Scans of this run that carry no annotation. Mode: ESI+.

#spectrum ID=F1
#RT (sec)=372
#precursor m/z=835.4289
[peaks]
86.0987 / 148
120.0810 / 218
129.1038 / 141
173.1271 / 211
183.1157 / 228
201.1231 / 379
217.1327 / 613
218.1335 / 154
245.1282 / 999
246.1314 / 274
265.1543 / 396
282.1801 / 180
344.1953 / 642
345.1977 / 216
509.2749 / 860
510.2762 / 272
511.2713 / 174
703.3484 / 163

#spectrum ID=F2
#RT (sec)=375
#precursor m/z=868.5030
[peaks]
86.0981 / 28
88.0435 / 26
101.0763 / 27
116.0708 / 32
129.1039 / 38
130.1017 / 27
168.0672 / 24
181.1009 / 26
187.1457 / 32
195.0393 / 28
207.0680 / 26
218.1331 / 27
271.0554 / 31
284.1812 / 25
309.1136 / 30
326.1607 / 26
520.6022 / 24
868.5028 / 999

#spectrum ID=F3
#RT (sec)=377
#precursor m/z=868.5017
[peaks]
116.0688 / 43
129.1038 / 39
163.1121 / 31
177.0553 / 34
182.1178 / 30
183.1228 / 31
213.1601 / 86
237.1652 / 38
245.0612 / 31
395.2979 / 41
425.2250 / 29
433.1171 / 29
754.4754 / 31
807.8959 / 31
832.4377 / 40
842.5419 / 38
866.4846 / 31
868.5014 / 999

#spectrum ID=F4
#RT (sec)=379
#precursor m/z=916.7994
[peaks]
129.1036 / 309
228.1340 / 349
260.1952 / 447
530.2320 / 342
539.2337 / 340
574.7568 / 390
632.2801 / 439
673.3858 / 989
697.2975 / 477
697.7980 / 436
761.8207 / 557
762.3170 / 347
772.4516 / 563
773.4554 / 318
818.3597 / 571
874.9023 / 383
900.5114 / 999
901.5125 / 465

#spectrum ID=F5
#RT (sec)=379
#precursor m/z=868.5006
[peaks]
85.0318 / 81
101.0731 / 37
110.0995 / 37
116.0729 / 45
129.0556 / 46
129.1273 / 41
185.0462 / 44
188.1534 / 32
233.1626 / 34
252.1335 / 37
456.2601 / 34
458.2150 / 40
566.2664 / 38
667.7859 / 44
847.5184 / 33
864.8325 / 33
866.5051 / 34
868.5042 / 999

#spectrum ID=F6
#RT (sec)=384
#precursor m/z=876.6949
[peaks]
104.0524 / 174
147.1116 / 177
186.0897 / 263
187.0703 / 189
200.1384 / 231
211.1056 / 205
228.1331 / 999
229.1363 / 203
260.1958 / 268
261.0890 / 230
301.1141 / 187
357.1743 / 258
443.1888 / 188
542.2524 / 351
673.3857 / 720
674.3885 / 370
772.4547 / 424
773.4620 / 218

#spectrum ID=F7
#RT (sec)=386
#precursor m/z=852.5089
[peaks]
86.0981 / 36
101.0750 / 25
115.0881 / 22
116.0689 / 54
120.0824 / 41
129.1021 / 20
136.0743 / 55
143.1190 / 23
187.1440 / 60
198.1195 / 24
217.1302 / 36
263.1337 / 22
376.1649 / 21
708.8615 / 23
777.5044 / 20
832.4830 / 20
850.4915 / 28
852.5088 / 999

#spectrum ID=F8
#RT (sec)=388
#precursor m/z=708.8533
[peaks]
101.0692 / 267
118.0849 / 362
120.0822 / 766
165.0999 / 377
183.1106 / 348
212.0972 / 255
229.1193 / 999
241.0804 / 282
244.0921 / 576
276.1331 / 722
326.1669 / 700
328.1881 / 408
357.1745 / 525
358.1334 / 498
375.1865 / 416
518.2484 / 306
551.2522 / 277
683.3024 / 379

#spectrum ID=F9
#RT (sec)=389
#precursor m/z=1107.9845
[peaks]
116.0728 / 539
136.0753 / 252
171.1111 / 291
187.1404 / 264
217.1351 / 241
263.1385 / 216
287.1651 / 205
332.1575 / 252
379.1403 / 252
993.5290 / 363
994.0280 / 516
1016.5192 / 211
1048.7798 / 205
1075.4993 / 203
1103.2570 / 225
1103.5734 / 236
1104.0088 / 230
1107.9893 / 999

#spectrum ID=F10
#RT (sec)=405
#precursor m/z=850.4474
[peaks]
116.0728 / 597
118.0892 / 406
120.0803 / 732
184.1213 / 424
185.1248 / 841
229.1175 / 999
244.0924 / 417
258.1056 / 615
276.1344 / 505
326.1631 / 479
357.1767 / 395
375.1808 / 348
389.2237 / 337
484.2453 / 377
510.2687 / 388
589.8183 / 377
624.2986 / 531
641.3326 / 413

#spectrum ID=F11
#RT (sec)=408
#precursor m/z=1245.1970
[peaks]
116.0698 / 675
136.0736 / 320
187.1459 / 216
201.1268 / 159
229.1542 / 471
237.1215 / 999
238.1243 / 212
260.1962 / 163
265.1155 / 312
334.1483 / 174
497.9788 / 153
1041.3044 / 145
1206.1776 / 176
1206.8624 / 256
1207.1567 / 186
1207.2094 / 287
1207.7905 / 163
1245.1982 / 350

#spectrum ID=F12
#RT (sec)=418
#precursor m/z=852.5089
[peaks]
103.0577 / 55
110.0744 / 98
116.0703 / 105
120.0805 / 100
128.1193 / 50
129.1049 / 53
136.0740 / 69
137.0632 / 54
140.0590 / 50
169.1062 / 49
171.1321 / 49
328.2464 / 51
392.1305 / 54
530.0214 / 50
714.4419 / 57
777.1111 / 61
850.4241 / 53
852.5101 / 999

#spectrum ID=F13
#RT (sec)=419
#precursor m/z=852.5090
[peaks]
86.0989 / 92
87.0481 / 67
118.0665 / 67
120.0815 / 142
129.1018 / 83
142.1231 / 84
155.0901 / 69
159.0898 / 92
197.1301 / 85
245.1345 / 66
263.1359 / 70
365.1065 / 71
593.5765 / 64
779.0081 / 68
797.3900 / 67
801.3082 / 73
850.4897 / 112
852.5114 / 999

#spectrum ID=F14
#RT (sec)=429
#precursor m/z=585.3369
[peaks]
95.0845 / 137
105.0749 / 137
123.1182 / 709
123.1386 / 147
145.0474 / 183
159.0640 / 126
171.9623 / 116
202.1058 / 728
203.1075 / 120
216.1249 / 281
284.1949 / 145
324.2150 / 400
325.2246 / 224
331.9708 / 116
371.2148 / 999
372.2213 / 206
558.0182 / 283
585.3395 / 552

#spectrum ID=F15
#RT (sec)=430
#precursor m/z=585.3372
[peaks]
115.0410 / 94
123.1161 / 77
124.1212 / 45
129.1107 / 60
159.0653 / 134
176.0904 / 130
202.1079 / 125
216.1218 / 999
217.1231 / 203
218.1264 / 47
242.1348 / 87
262.1283 / 48
270.1040 / 61
330.1871 / 49
371.2162 / 87
479.2560 / 46
558.0065 / 61
585.3382 / 240

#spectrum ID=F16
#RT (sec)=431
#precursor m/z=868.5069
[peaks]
85.0891 / 180
102.0528 / 178
129.1016 / 344
185.1603 / 175
211.1129 / 408
215.1383 / 191
217.0808 / 183
218.0849 / 175
228.1318 / 180
241.0930 / 236
246.0985 / 180
325.2272 / 200
357.1602 / 216
525.2026 / 189
712.4658 / 222
760.3409 / 186
831.2786 / 175
868.5069 / 999

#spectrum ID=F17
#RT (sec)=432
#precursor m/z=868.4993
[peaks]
84.0769 / 160
101.0770 / 179
117.1039 / 385
130.0688 / 160
138.0565 / 227
185.1628 / 195
199.1073 / 315
199.1802 / 182
200.1379 / 168
227.1737 / 286
228.1342 / 200
268.1306 / 160
297.1461 / 211
301.1157 / 184
426.1516 / 158
809.3934 / 182
816.4911 / 187
868.5081 / 999

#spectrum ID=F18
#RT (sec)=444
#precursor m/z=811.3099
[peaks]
409.1606 / 67
410.1677 / 34
425.1352 / 999
426.1377 / 275
427.1389 / 131

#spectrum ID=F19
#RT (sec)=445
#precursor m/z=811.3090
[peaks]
91.0594 / 25
120.0762 / 23
186.1078 / 28
409.1599 / 109
410.1672 / 38
425.1360 / 999
426.1396 / 243
427.1351 / 225
428.1389 / 25
475.9058 / 24

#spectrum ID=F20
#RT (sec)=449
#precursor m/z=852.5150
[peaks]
84.0808 / 104
171.1134 / 129
172.0379 / 91
175.0765 / 98
200.1414 / 90
392.3194 / 95
493.8430 / 127
509.7075 / 93
529.0328 / 84
535.7540 / 113
560.3012 / 93
574.4907 / 88
781.6682 / 86
793.5370 / 104
823.4777 / 91
829.6057 / 118
850.5010 / 156
852.5059 / 999

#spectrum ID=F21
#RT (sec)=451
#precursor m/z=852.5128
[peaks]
115.0483 / 90
116.0679 / 99
120.0777 / 150
125.0745 / 159
147.0761 / 108
182.0721 / 97
306.1176 / 88
491.2660 / 86
575.4835 / 104
576.4988 / 93
636.6199 / 84
711.9513 / 101
764.3102 / 121
814.4702 / 88
830.1728 / 97
832.4602 / 90
850.4754 / 90
852.5087 / 999

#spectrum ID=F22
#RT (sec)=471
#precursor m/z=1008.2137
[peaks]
130.1028 / 53
162.0728 / 66
203.0416 / 47
282.1630 / 52
297.1837 / 49
331.1292 / 123
387.1965 / 54
409.1709 / 96
410.1691 / 53
412.6615 / 46
482.0326 / 47
555.0326 / 55
622.0288 / 999
623.0361 / 131
624.0298 / 54
624.8994 / 48
991.4138 / 56
1005.5817 / 60

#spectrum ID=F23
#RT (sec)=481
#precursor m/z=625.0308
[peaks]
331.9514 / 45
351.9577 / 24
393.9701 / 52
413.9754 / 27
415.9702 / 22
455.9873 / 43
475.9954 / 37
477.9884 / 80
540.0045 / 170
541.0090 / 40
558.0190 / 58
559.0168 / 23
622.0283 / 999
623.0307 / 370

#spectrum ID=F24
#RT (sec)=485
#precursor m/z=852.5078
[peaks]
116.0668 / 177
147.0865 / 125
162.1057 / 113
221.0023 / 111
325.1051 / 113
431.0499 / 115
476.2266 / 108
491.2964 / 115
512.2330 / 115
575.5004 / 163
576.4958 / 125
652.4239 / 144
702.4067 / 139
747.7607 / 137
782.7519 / 118
797.7540 / 127
850.4620 / 146
852.5047 / 999

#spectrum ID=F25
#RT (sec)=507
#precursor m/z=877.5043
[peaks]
100.9990 / 86
104.1069 / 69
143.1132 / 45
144.0710 / 71
152.0519 / 45
162.0801 / 87
319.1918 / 48
365.1115 / 48
486.1874 / 66
494.7534 / 49
665.6309 / 46
706.8932 / 54
719.1418 / 44
725.6080 / 53
776.0245 / 45
808.9024 / 59
813.9478 / 46
877.5045 / 999

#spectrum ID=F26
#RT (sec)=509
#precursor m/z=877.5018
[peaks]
171.1082 / 92
217.0974 / 73
241.1270 / 77
268.1079 / 102
306.0166 / 109
324.1094 / 77
435.1468 / 100
449.2452 / 109
550.7224 / 83
589.8441 / 92
599.4960 / 90
625.3223 / 83
636.7854 / 75
681.7150 / 75
697.3312 / 83
717.0641 / 75
861.1345 / 77
877.5002 / 999

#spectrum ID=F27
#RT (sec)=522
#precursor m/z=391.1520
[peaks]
105.0696 / 117
120.9759 / 145
126.1173 / 107
131.0138 / 91
149.0226 / 193
149.9872 / 101
167.0285 / 94
176.0643 / 104
179.0130 / 91
188.9996 / 94
216.9450 / 86
244.9550 / 86
259.9534 / 117
273.0989 / 109
274.9223 / 86
288.9872 / 91
346.1688 / 99
391.1492 / 999

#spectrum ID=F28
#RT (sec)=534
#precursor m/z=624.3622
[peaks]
331.9520 / 31
351.9587 / 20
393.9703 / 36
413.9737 / 25
415.9720 / 30
455.9877 / 32
475.9919 / 40
477.9872 / 52
540.0051 / 154
541.0093 / 32
558.0162 / 63
622.0284 / 999

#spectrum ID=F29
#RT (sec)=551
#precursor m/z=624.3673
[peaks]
331.9509 / 27
351.9593 / 26
393.9699 / 34
413.9769 / 37
455.9860 / 38
475.9936 / 34
477.9870 / 68
540.0065 / 134
541.0065 / 29
558.0156 / 65
622.0281 / 999

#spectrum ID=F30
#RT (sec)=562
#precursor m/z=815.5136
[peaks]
138.0589 / 52
149.0657 / 53
159.0897 / 56
185.0353 / 51
187.1183 / 56
221.1341 / 64
247.0571 / 55
248.2193 / 51
255.1638 / 48
279.9997 / 48
450.1686 / 51
473.2031 / 49
498.7509 / 51
681.3257 / 85
684.9843 / 63
722.9489 / 56
729.9263 / 56
815.5139 / 999

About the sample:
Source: Solanum tuberosum
MS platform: maXis Impact
Sample: material: potato tuber; treatment: Microwaved; flesh color: Red; method: C18 reversed-phase, positive polarity, maXis Impact; strain: Mountain Rose
Project: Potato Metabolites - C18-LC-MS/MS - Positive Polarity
